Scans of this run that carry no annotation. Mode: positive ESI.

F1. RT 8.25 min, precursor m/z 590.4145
124.9900,11.63 131.0930,11.63 283.1862,11.63 341.3411,12.02 458.7880,11.24
493.4080,45.34 494.4102,24.04 510.4355,100.00 511.4403,24.80 587.3890,12.40

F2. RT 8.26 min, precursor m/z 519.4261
115.1108,22.23 173.1535,37.26 243.1773,14.05 269.7214,17.00 298.7393,21.89
510.8919,83.65 511.3926,100.00 511.8951,24.35 513.3677,42.00 513.8670,17.98

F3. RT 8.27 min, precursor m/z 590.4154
133.0851,18.23 265.1626,11.87 458.7911,14.40 493.4075,68.21 494.4100,13.98
495.4107,23.30 510.4361,100.00 511.4398,32.20 584.9205,19.49 585.4356,25.42

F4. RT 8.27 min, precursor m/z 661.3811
142.9398,64.71 176.1549,38.24 208.1316,41.19 265.1066,79.39 309.1263,38.24
361.2625,60.30 541.4059,100.00 542.4088,80.88 581.3892,39.70 612.3226,41.19

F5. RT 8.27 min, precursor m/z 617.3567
91.0524,38.81 239.0889,34.32 257.1019,34.32 265.1028,37.32 305.1367,34.32
453.3552,40.32 498.3773,40.32 538.4714,100.00 606.9375,71.68 615.3668,53.74

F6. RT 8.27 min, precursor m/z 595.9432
133.0841,6.81 515.3935,100.00 516.3939,32.57 517.3907,8.43 555.3503,5.67
577.5942,5.67 584.9315,14.43 585.9299,6.16 593.4413,34.69 593.9448,31.13

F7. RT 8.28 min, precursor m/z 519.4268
115.1119,11.29 173.1537,42.07 231.1960,19.04 233.1738,13.57 298.7386,25.10
510.8915,100.00 511.3936,59.28 511.8953,28.96 513.3694,42.99 513.8704,19.73

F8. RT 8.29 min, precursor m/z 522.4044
173.1529,29.76 214.1540,20.07 510.8919,60.73 511.3917,100.00 511.8965,24.15
513.3721,63.59 513.8721,37.74 519.4075,38.78 519.9086,45.42 520.4081,29.26

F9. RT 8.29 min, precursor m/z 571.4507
101.0627,38.04 133.0852,52.12 204.1098,39.45 425.3281,57.74 436.7685,39.45
551.5056,43.66 562.9166,69.03 563.4208,100.00 563.9258,53.55 565.3906,77.47

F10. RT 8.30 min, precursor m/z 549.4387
245.1399,47.00 341.3044,45.99 342.3106,47.98 467.7879,35.00 511.3899,45.99
539.4977,54.01 540.0012,51.01 540.9033,47.00 541.4005,100.00 543.3760,33.01

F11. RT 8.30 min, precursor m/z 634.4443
175.0957,8.64 185.0922,7.64 391.2880,7.64 537.4381,23.58 538.4373,10.96
539.4377,9.64 554.4611,100.00 555.4608,14.95 559.4092,29.25 631.4601,10.96

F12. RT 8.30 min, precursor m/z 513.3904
115.1124,24.69 117.0918,32.79 173.1529,100.00 174.1517,22.27 175.1357,26.32
231.1940,24.69 233.1754,35.62 243.1781,18.63 349.2608,16.60 511.3978,17.81

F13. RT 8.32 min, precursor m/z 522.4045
115.1110,39.52 173.1527,55.77 243.1778,33.91 510.8893,100.00 511.3925,79.29
511.8953,36.14 513.3679,87.16 519.4055,56.03 519.9042,44.00 520.4114,31.95

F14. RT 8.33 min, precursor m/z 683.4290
177.0915,8.69 341.2658,8.19 559.4105,9.43 599.4932,9.68 600.4981,8.19
603.4431,100.00 604.4473,46.41 605.4446,13.40 681.4284,15.88 681.5662,7.69

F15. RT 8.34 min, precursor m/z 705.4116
239.0882,11.11 283.1116,11.36 309.1243,21.74 365.1375,19.76 405.2894,12.84
585.4376,100.00 586.4377,39.27 587.4236,11.86 604.4426,11.36 605.4469,13.83

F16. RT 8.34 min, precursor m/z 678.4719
227.1994,10.24 343.3146,7.35 365.1390,22.84 377.1842,7.35 581.4632,17.85
582.4754,15.49 598.4901,100.00 599.4930,31.76 600.4968,11.02 603.4442,35.42

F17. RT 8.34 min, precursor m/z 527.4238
95.0625,27.83 489.3286,37.11 518.8923,74.22 519.3891,92.81 519.8934,57.73
521.3616,38.14 521.8703,56.69 524.3624,100.00 524.8622,85.54 525.3697,65.99

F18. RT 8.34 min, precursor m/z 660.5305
243.1160,45.46 314.2730,31.81 387.2360,62.50 388.2379,34.08 483.3674,51.12
541.4080,100.00 543.4089,32.96 581.4569,68.16 625.4785,38.65 626.4736,31.81

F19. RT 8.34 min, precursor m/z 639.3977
117.0946,7.74 133.1015,6.81 250.1929,7.43 311.2938,7.74 409.3625,7.12
559.4162,100.00 560.4197,24.15 561.4198,19.51 623.4911,9.59 637.5271,8.98

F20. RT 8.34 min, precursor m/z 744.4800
228.1979,5.51 283.2612,5.67 365.2868,4.25 629.4566,6.14 642.5245,5.36
647.4695,100.00 648.4725,43.95 649.4733,16.69 663.4359,4.72 664.4357,4.41

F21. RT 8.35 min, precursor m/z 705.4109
142.9380,12.06 239.0850,22.51 301.0352,8.59 365.1322,24.60 585.4313,100.00
586.4404,26.21 587.4473,8.12 604.4523,10.21 605.4445,11.14 625.4885,8.12

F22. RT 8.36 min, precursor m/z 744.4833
330.2208,3.41 629.4616,13.29 647.4714,100.00 648.4763,42.43 649.4781,4.39
663.4523,4.15 664.4432,4.64 665.4620,3.54 669.4607,3.54 697.5588,3.29

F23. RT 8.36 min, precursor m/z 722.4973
99.0443,9.30 131.0748,9.67 229.2052,10.78 273.1834,9.30 626.5215,27.51
642.5112,100.00 643.5179,49.44 644.5211,16.36 647.4673,29.74 720.5099,13.38

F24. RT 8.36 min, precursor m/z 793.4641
309.1284,21.10 585.3417,21.10 673.4908,100.00 674.4872,57.83 675.4980,22.66
691.4999,24.23 692.4988,84.40 693.4982,23.44 706.3787,23.44 791.5721,46.88

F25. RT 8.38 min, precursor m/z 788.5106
227.1600,4.54 574.4213,4.73 629.4641,7.56 673.4845,23.44 688.5403,4.92
691.4935,100.00 692.4977,31.20 693.5057,7.75 694.5159,8.32 786.5803,5.67

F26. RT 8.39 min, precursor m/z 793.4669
309.2872,20.61 329.1991,13.08 404.2339,12.57 629.4584,17.59 673.4837,100.00
674.4929,30.16 691.4935,20.61 692.5062,54.79 693.5020,56.81 791.5405,16.09

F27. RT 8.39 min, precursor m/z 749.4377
131.0065,11.77 232.1948,18.14 265.1141,11.77 299.1857,13.23 629.4575,100.00
630.4678,43.12 648.4724,21.56 649.4605,14.21 669.5058,17.16 746.5618,14.21

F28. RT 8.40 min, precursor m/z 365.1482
97.0990,61.29 145.0232,100.00 223.2040,67.72 243.1008,64.50 357.1140,61.29
363.3095,61.29

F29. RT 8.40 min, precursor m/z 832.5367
211.0878,8.64 395.3770,7.31 461.3302,7.31 694.0137,8.31 717.4893,9.30
731.5586,20.59 735.5214,100.00 736.5226,38.21 737.5332,20.26 749.4072,7.31

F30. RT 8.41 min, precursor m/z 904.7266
93.0707,78.56 133.0858,78.56 135.0030,82.13 177.1152,89.28 234.1135,78.56
299.2511,96.43 471.2302,82.13 649.4020,100.00 779.5319,82.13 822.5968,85.70

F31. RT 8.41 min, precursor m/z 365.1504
105.0692,100.00 123.1144,79.19 187.0150,83.38 233.2291,83.38 273.0488,91.69
319.2843,66.69 363.3175,83.38

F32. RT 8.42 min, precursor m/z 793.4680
116.0814,79.63 153.0909,48.14 425.4596,48.14 629.4607,57.40 673.4895,100.00
674.4935,88.86 691.4841,57.40 692.4903,59.26 694.4906,51.83 791.5806,51.83

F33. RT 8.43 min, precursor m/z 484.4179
105.0686,13.76 111.1146,7.11 129.0559,8.26 173.1438,6.19 175.1082,6.65
176.1176,7.57 193.1224,31.42 194.1263,8.72 211.1332,100.00 212.1335,14.67

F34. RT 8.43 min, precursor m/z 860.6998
120.0867,65.77 141.1609,63.13 144.1076,63.13 413.2605,76.30 414.3050,73.65
489.3586,76.30 490.3492,76.30 591.3470,65.77 843.6435,100.00 858.5748,68.41

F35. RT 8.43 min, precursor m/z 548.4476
173.1540,18.94 298.7420,17.18 307.7499,16.30 539.5040,16.30 539.9086,100.00
540.4144,71.82 540.9106,18.50 542.3873,29.08 542.8951,23.78 546.5118,15.85

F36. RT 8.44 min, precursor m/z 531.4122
112.0869,24.26 113.0891,6.29 118.0885,5.99 141.1137,100.00 173.1534,7.18
175.1304,20.36 233.1747,7.48 237.0489,6.29 489.4253,8.39 529.3702,6.88

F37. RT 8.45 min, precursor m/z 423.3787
107.0851,19.99 109.1018,21.68 121.1014,25.68 133.1011,20.42 217.1941,35.57
219.1736,33.05 231.2087,19.58 327.2686,100.00 328.2698,26.94 339.2672,33.05

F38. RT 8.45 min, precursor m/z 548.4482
115.1132,13.60 173.1534,22.30 214.1554,12.47 233.1756,15.12 269.7177,14.74
539.9133,100.00 540.4121,58.03 540.9158,16.82 542.3942,22.86 542.8945,28.54

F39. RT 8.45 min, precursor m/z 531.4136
98.0712,17.57 112.0860,27.59 117.0907,14.33 141.1129,100.00 141.1373,8.25
142.1178,12.55 175.1337,16.13 233.1711,11.11 291.1926,10.03 369.3410,9.32

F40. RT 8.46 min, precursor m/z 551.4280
115.1115,23.19 173.1536,39.23 539.9110,62.32 540.4151,69.41 540.9156,20.02
542.3924,47.04 542.8896,26.17 548.4249,100.00 548.9266,83.29 549.4283,39.62

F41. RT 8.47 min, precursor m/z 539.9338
115.1102,53.99 117.0905,34.35 173.1536,100.00 231.1916,31.90 233.1737,55.21
269.7194,48.45 272.1940,41.09 289.2393,45.40 298.7375,36.20 327.7705,33.73

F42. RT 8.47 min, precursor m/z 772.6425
107.0820,33.33 149.1287,31.89 221.1392,40.59 385.3698,39.14 397.2433,47.84
483.3919,47.84 657.4111,37.69 727.3441,42.03 755.5794,100.00 756.5878,43.48

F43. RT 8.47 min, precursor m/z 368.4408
107.9643,26.09 111.0434,23.91 329.1738,23.91 365.0893,20.66 365.1235,22.83
366.1359,100.00

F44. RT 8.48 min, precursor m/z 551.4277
115.1109,23.07 173.1529,61.61 539.9130,68.33 540.4138,70.21 540.9160,28.14
542.3894,51.69 542.8897,32.52 548.4260,77.80 548.9283,100.00 549.4288,37.21

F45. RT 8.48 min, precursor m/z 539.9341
115.1115,34.25 117.0907,27.66 173.1534,100.00 175.1326,32.32 231.1947,40.82
233.1749,26.59 243.1728,18.36 269.7175,44.65 298.7400,26.03 371.2339,17.26

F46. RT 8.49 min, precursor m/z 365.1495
192.9392,100.00 236.9326,100.00 299.1821,83.32 322.7057,91.64 347.3120,87.54
363.2794,100.00

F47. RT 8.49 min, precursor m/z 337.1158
93.0668,70.95 114.0892,77.42 137.1412,61.29 139.1122,67.75 142.1239,80.61
156.1390,61.29 166.1626,64.49 198.1884,64.49 254.2376,67.75 304.3023,100.00

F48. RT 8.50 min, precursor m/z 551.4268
115.1114,21.11 173.1535,53.45 539.9126,50.44 540.4148,56.67 540.9141,27.81
542.3895,41.63 542.8928,36.48 548.4265,76.11 548.9290,100.00 549.4310,35.57

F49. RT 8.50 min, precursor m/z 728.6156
133.0895,67.54 227.1257,44.17 337.1048,96.07 454.2591,50.64 459.2784,35.07
521.3779,53.22 570.4697,41.55 711.5592,90.91 712.5688,100.00 726.5802,35.07

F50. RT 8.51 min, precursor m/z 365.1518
235.0879,87.50 243.0959,100.00 363.2415,65.65

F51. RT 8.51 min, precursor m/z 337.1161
109.1014,64.55 129.1087,64.55 137.0644,64.55 191.0605,64.55 265.2565,100.00
321.3159,77.46 329.0836,67.78 335.1964,64.55

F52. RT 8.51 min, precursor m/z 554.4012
214.1546,23.11 231.1941,14.53 542.3905,15.58 542.8935,22.94 543.3929,16.46
543.8821,7.35 550.9031,69.15 551.4070,100.00 551.9078,52.19 552.4092,37.65

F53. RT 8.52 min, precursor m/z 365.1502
164.0806,52.50 223.0971,59.98 233.2230,47.50 243.0970,100.00

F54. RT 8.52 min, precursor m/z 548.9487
115.1117,25.29 117.0903,22.68 173.1536,38.46 231.1939,15.78 330.2357,16.30
539.9145,100.00 540.4146,79.66 540.9169,28.42 542.3919,27.11 542.8926,22.95

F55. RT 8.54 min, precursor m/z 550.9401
173.1527,32.96 539.9139,69.28 540.4159,36.52 540.9200,22.92 542.3907,38.55
542.8945,20.68 543.3966,20.31 548.4269,100.00 548.9274,46.75 549.4249,40.79

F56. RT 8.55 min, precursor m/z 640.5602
133.0852,20.57 177.1134,18.47 221.1402,24.74 265.1643,11.85 298.7214,10.46
341.3411,24.39 371.2254,24.39 623.5076,100.00 624.5143,73.52 625.5155,12.20

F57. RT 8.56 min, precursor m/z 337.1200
156.1215,91.67 161.0411,91.67 184.8973,100.00 200.8619,95.80 251.0111,87.47
335.1877,62.49

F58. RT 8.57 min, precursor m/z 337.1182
107.9663,91.66 113.0637,87.49 206.1713,100.00 250.1424,100.00 251.1560,79.16
257.2450,83.32 272.1194,79.16 308.9023,100.00

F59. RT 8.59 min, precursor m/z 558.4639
137.0970,88.84 157.0994,77.77 166.0909,100.00 175.1299,96.28 187.1427,85.21
227.1270,81.49 424.3323,81.49 443.7994,81.49 460.2588,88.84 461.9280,92.56

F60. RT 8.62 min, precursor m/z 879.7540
100.0480,11.40 228.1650,10.13 451.3545,100.00 452.3570,41.77 469.3672,27.42
470.3648,13.93 471.3742,9.70 492.3769,12.24 533.3892,10.97 877.5840,12.66

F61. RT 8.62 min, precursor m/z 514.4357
133.0991,42.86 137.0970,51.01 141.1137,44.89 143.0142,42.86 177.0897,100.00
239.1628,44.89 246.2307,55.11 273.7029,51.01 321.1719,42.86 512.3484,53.08

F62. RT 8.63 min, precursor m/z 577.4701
117.0920,29.82 173.1550,40.94 231.1923,19.88 298.7430,15.79 568.9341,100.00
569.4369,65.20 569.9365,39.49 570.4363,16.67 571.4078,16.67 571.9194,30.41

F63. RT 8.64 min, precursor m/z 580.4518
115.1114,17.44 173.1528,29.57 568.9310,23.63 569.4388,44.07 570.4359,13.20
571.4135,17.88 571.9092,21.28 577.4459,75.34 577.9489,100.00 578.4475,55.53

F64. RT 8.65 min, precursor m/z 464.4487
133.0857,22.16 151.0965,6.54 195.1239,46.41 196.1279,6.33 213.9949,5.48
253.2889,5.48 341.3430,12.87 447.4035,100.00 448.4110,26.37 449.4152,16.25

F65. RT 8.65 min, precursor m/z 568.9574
117.0900,71.88 173.1525,100.00 231.1957,66.93 233.1733,49.58 241.2024,37.19
269.7181,90.87 270.2208,46.27 272.1970,62.81 289.2403,40.48 298.7435,92.54

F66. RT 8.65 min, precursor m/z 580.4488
115.1105,15.17 173.1548,23.20 568.9371,44.83 569.4345,51.30 569.9360,25.48
571.4120,24.11 571.9182,21.16 577.4433,67.12 577.9490,100.00 578.4518,44.49

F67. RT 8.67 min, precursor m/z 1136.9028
129.9845,79.97 310.2775,100.00 324.9886,96.04 353.1464,87.97 477.3395,87.97
582.4306,76.01 671.5304,87.97 808.7527,79.97 967.3793,79.97 1134.3479,87.97

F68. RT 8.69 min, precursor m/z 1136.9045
115.1152,74.24 173.1544,100.00 228.1379,93.54 231.1934,61.33 243.1269,80.63
290.2435,61.33 815.5060,64.55 888.9982,64.55 963.4624,67.78 1120.8549,71.01

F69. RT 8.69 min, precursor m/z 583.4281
173.1535,17.37 214.1545,12.62 293.2098,6.62 571.4106,8.80 571.9119,17.92
572.4177,8.42 579.9265,60.56 580.4275,100.00 580.9301,66.63 581.4315,18.01

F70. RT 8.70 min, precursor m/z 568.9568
115.1111,49.92 117.0910,23.19 173.1537,100.00 231.1954,63.88 233.1758,35.57
243.1740,22.59 269.7194,52.26 270.2206,18.27 298.7408,40.88 552.4984,24.57

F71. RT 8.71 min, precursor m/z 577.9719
115.1119,21.02 173.1546,32.35 231.1954,18.11 269.7201,13.18 298.7388,15.02
568.9352,100.00 569.4355,58.47 569.9356,24.11 571.4117,26.12 571.9144,16.27

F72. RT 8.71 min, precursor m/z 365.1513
158.9540,65.52 164.0781,65.52 241.1996,100.00 279.1837,65.52 331.7401,79.33

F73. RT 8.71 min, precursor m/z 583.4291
173.1535,8.43 214.1533,12.00 571.4095,10.38 571.9108,22.49 572.4136,15.24
579.9256,70.80 580.4279,100.00 580.9294,61.64 581.4316,27.79 581.9247,11.14

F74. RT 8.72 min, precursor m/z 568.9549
115.1128,31.15 117.0894,25.59 173.1535,100.00 214.1539,12.50 231.1938,26.20
233.1774,25.39 269.7234,21.83 289.2366,13.10 327.7565,14.88 552.4986,17.07

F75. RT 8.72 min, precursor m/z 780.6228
115.1126,83.57 173.1550,58.89 233.1754,50.70 256.2357,41.11 365.1363,100.00
366.1378,41.11 589.4572,45.20 772.0433,42.46 778.4999,68.48 778.6279,72.63

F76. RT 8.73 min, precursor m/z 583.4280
115.1110,13.28 173.1551,12.93 272.1950,11.33 571.4099,23.90 571.9172,11.86
572.4282,11.33 579.9233,55.03 580.4244,100.00 580.9283,53.12 581.4307,22.84

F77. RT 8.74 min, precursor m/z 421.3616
127.1472,15.61 149.0238,37.23 167.0372,14.71 191.1790,18.62 193.1540,12.92
195.1261,11.71 217.1588,100.00 218.1628,18.92 377.3300,13.82 378.3253,11.41

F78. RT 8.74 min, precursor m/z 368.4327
114.9851,16.00 141.1090,18.40 149.1317,16.00 161.1346,15.20 178.0573,16.00
239.0859,17.60 244.1075,17.60 278.0750,15.20 307.8935,15.20 366.1382,100.00

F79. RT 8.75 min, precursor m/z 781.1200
115.1124,45.75 227.1966,27.12 231.1895,35.58 255.2348,40.68 335.1707,21.18
365.1407,100.00 478.2954,21.18 772.5987,31.37 775.0640,29.66 778.5948,30.51

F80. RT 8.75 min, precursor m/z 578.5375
115.1113,31.05 117.0913,19.86 173.1533,100.00 185.1319,15.98 214.1547,28.54
231.1967,39.50 233.1747,23.74 243.1772,15.98 289.2354,19.63 561.5073,20.78

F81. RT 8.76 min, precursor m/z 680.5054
251.0479,11.18 327.0777,29.25 365.1342,15.92 383.1397,39.79 384.1442,20.86
439.2039,66.02 440.2058,16.13 495.2620,38.50 663.4526,100.00 664.4565,47.75

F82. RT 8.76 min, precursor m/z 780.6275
117.0856,45.55 157.1219,34.44 173.1543,61.08 175.1319,36.64 231.1957,44.43
233.1777,41.09 283.2633,51.11 365.1348,100.00 366.1441,46.66 778.5132,39.98

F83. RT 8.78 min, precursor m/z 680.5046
327.0774,44.95 365.1387,13.89 383.1418,45.92 384.1428,10.30 439.2017,44.43
440.2051,21.90 495.2673,23.36 663.4526,100.00 664.4553,45.92 665.4650,14.71

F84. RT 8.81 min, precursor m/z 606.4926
117.0895,44.54 173.1535,71.44 231.1902,26.90 298.7371,40.33 597.9563,99.13
598.4542,100.00 598.9544,68.87 599.4578,30.26 600.4309,30.26 600.9352,50.41

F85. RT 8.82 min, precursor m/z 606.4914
117.0907,26.58 173.1523,62.76 298.7363,10.99 347.2751,12.41 597.9524,86.88
598.4551,100.00 598.9594,47.86 600.4272,23.05 600.9429,24.46 601.4323,16.67

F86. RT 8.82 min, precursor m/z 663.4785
251.0496,34.41 307.1080,24.59 311.2868,32.79 327.0769,95.86 328.0818,39.34
383.1392,100.00 384.1440,32.79 440.2109,31.97 607.3852,23.77 608.3941,31.97

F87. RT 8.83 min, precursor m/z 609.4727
173.1532,14.09 423.3666,24.39 597.9526,33.50 598.4557,40.04 598.9548,12.71
600.4353,16.32 601.4429,14.95 606.4673,78.31 606.9697,100.00 607.4724,71.64

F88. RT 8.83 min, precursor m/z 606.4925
115.1117,33.48 117.0910,19.43 173.1548,45.05 231.1949,20.24 298.7395,23.35
597.9550,100.00 598.4557,68.78 598.9579,38.86 600.4287,24.38 600.9324,20.05

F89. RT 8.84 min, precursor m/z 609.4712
117.0909,21.80 173.1537,24.88 423.3618,54.42 424.3649,24.26 597.9554,31.03
598.4553,30.91 598.9572,19.95 606.4694,99.25 606.9696,100.00 607.4723,46.06

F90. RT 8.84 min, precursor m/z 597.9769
115.1144,62.52 141.1145,92.31 173.1541,100.00 214.1507,40.38 231.1928,46.15
233.1782,76.92 269.7166,76.92 289.2387,36.54 298.7407,60.59 356.7797,76.92

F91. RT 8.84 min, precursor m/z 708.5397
327.0775,37.86 365.1335,18.93 383.1416,89.28 384.1419,22.81 439.2046,67.47
440.2090,26.20 495.2688,72.83 663.4501,100.00 664.4562,82.99 665.4543,23.78

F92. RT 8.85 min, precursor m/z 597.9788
115.1117,52.43 117.0907,33.33 173.1542,100.00 175.1321,25.34 231.1956,54.53
233.1755,30.22 269.7204,49.31 298.7395,29.51 299.2408,26.39 347.2816,33.33

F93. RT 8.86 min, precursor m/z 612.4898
115.1116,37.50 173.1531,100.00 185.1338,37.50 214.1550,95.16 243.1772,62.50
272.1979,58.10 423.3620,83.49 424.3623,44.76 609.4474,70.99 610.4408,41.55

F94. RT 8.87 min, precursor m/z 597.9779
115.1106,75.15 117.0904,26.41 141.1143,30.78 173.1537,100.00 231.1943,44.37
233.1753,40.78 269.7194,56.41 272.1968,22.31 289.2362,24.36 327.7595,32.30

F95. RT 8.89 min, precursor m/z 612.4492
115.1117,7.48 173.1539,9.26 214.1536,9.82 231.1943,5.36 600.4331,11.50
600.9346,15.74 608.9473,97.55 609.4477,100.00 609.9482,65.30 610.4503,30.99

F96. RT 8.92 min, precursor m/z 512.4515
99.0469,8.18 111.0874,8.81 133.0993,19.49 147.1161,11.00 148.1234,7.55
151.1135,12.26 193.1226,46.53 211.1327,100.00 212.1364,22.01 510.4012,10.06

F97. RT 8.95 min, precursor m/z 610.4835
173.1539,6.65 272.1970,6.82 598.9590,9.76 600.4357,12.09 600.9305,10.02
601.4402,6.91 606.9677,17.36 607.4712,26.00 607.9678,17.44 608.9455,100.00

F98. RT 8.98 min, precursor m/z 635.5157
117.0860,40.98 175.1324,42.62 309.2975,44.26 626.9708,100.00 627.4856,54.10
632.4414,47.54 632.5664,55.74 633.4473,59.02 633.5763,70.49 633.9893,44.26

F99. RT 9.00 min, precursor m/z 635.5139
115.1093,62.94 173.1526,100.00 231.1975,50.62 283.2656,34.56 591.3406,40.74
626.9779,93.82 627.4808,38.27 628.4888,37.02 633.4623,72.83 633.5666,48.12

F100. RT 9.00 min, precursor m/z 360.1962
105.0325,31.57 106.0360,9.81 107.9684,7.43 163.0749,100.00 164.0772,15.92
226.9530,4.78

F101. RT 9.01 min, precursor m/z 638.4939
115.1113,13.50 173.1572,14.04 626.9796,19.55 627.4767,11.57 628.4681,12.12
629.4489,11.84 635.4904,100.00 635.9858,85.96 636.4889,28.64 636.9933,12.94

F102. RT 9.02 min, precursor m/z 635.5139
115.1124,30.71 117.0895,19.74 173.1528,50.88 231.1943,39.49 233.1768,21.94
626.9738,100.00 627.4803,87.77 627.9766,21.50 629.4492,36.41 633.4754,26.32

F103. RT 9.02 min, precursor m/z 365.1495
149.0224,90.89 151.0950,86.34 190.9038,86.34 243.0937,100.00 252.8725,95.45
303.0011,95.45 346.1088,90.89 363.1960,90.89

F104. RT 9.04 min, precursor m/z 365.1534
107.0758,95.67 175.9544,95.67 184.8893,100.00 195.0994,91.29 243.0990,91.29
261.1986,91.29 363.1317,82.58

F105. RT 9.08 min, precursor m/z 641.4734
173.1532,6.71 174.1578,4.38 214.1552,6.89 629.4543,4.49 629.9558,4.31
637.9680,84.52 638.4698,100.00 638.9717,52.54 639.4716,27.34 639.9707,7.71

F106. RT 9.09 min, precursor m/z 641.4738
115.1137,7.35 173.1530,7.48 214.1543,4.60 231.1967,3.69 629.4506,4.21
629.9556,4.15 637.9669,78.42 638.4689,100.00 638.9703,50.68 639.4698,14.00

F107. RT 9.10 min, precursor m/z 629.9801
115.1118,44.70 173.1533,86.87 231.1941,47.49 243.1742,40.23 269.7186,36.04
347.2785,31.01 626.9719,81.84 627.4757,100.00 627.9785,48.88 628.4796,34.91

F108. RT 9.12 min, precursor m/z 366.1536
135.0816,77.45 145.9657,96.80 151.1488,70.98 152.0129,70.98 158.9690,61.31
170.9222,64.51 243.0936,100.00 325.2108,87.12 326.1868,61.31

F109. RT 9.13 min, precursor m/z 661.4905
115.1152,48.97 135.1163,53.05 227.2084,83.68 241.0545,53.05 279.2336,55.11
309.2851,59.19 652.9841,48.97 658.5040,100.00 658.6079,53.05 659.5222,91.84

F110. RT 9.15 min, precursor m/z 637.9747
115.1117,7.68 173.1535,12.04 231.1952,8.45 626.9761,10.76 627.4783,8.37
629.4543,4.82 629.9554,5.08 635.4894,89.55 635.9915,71.48 637.9681,100.00

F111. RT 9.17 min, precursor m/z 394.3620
106.0654,19.03 119.0664,11.07 134.0974,100.00 139.1133,12.39 145.1021,11.07
177.0916,11.07 184.8924,10.62 251.1672,11.07 322.2546,28.33 323.2538,17.70

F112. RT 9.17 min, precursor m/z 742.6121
107.0860,14.18 135.1138,14.89 250.2521,19.15 262.2513,66.31 544.5081,26.59
562.5193,52.49 563.5229,30.49 724.5745,100.00 725.5721,54.59 726.5736,20.21

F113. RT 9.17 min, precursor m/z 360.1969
105.0336,59.03 106.0332,7.87 107.9698,14.56 147.9830,7.48 163.0759,100.00
164.0760,9.45 231.1022,12.99 295.8624,9.84 309.2030,9.06 327.0919,8.66

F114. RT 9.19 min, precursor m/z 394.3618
106.0626,39.02 121.0997,22.75 133.0885,30.88 134.0964,100.00 195.1254,20.32
250.1544,27.64 251.1668,47.94 322.2581,30.07 359.2546,19.51 378.3365,19.51

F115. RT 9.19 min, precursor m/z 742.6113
250.2502,18.48 262.2542,100.00 263.2531,13.59 544.5188,9.78 545.5033,11.68
562.5196,81.54 563.5260,22.01 724.5702,76.90 725.5743,41.04 726.5787,16.58

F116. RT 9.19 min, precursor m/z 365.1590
95.0857,67.84 107.9667,71.40 160.1215,67.84 197.9784,78.56 243.0957,64.28
281.0933,75.00 309.1295,100.00 363.1832,67.84

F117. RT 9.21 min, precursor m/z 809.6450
117.0901,43.82 173.1544,100.00 174.1525,44.96 175.1344,38.20 231.1938,44.96
233.1791,74.19 283.2644,37.09 365.1381,59.56 801.6036,30.35 802.6152,29.21

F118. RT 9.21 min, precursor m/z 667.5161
173.1535,20.29 231.1939,12.35 233.1744,15.88 655.9900,20.89 658.4934,15.00
663.4398,12.35 664.5096,100.00 665.0132,98.54 665.5131,52.34 666.0072,27.05

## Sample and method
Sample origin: Homo sapiens
MS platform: maXis
Material: skin swab
Data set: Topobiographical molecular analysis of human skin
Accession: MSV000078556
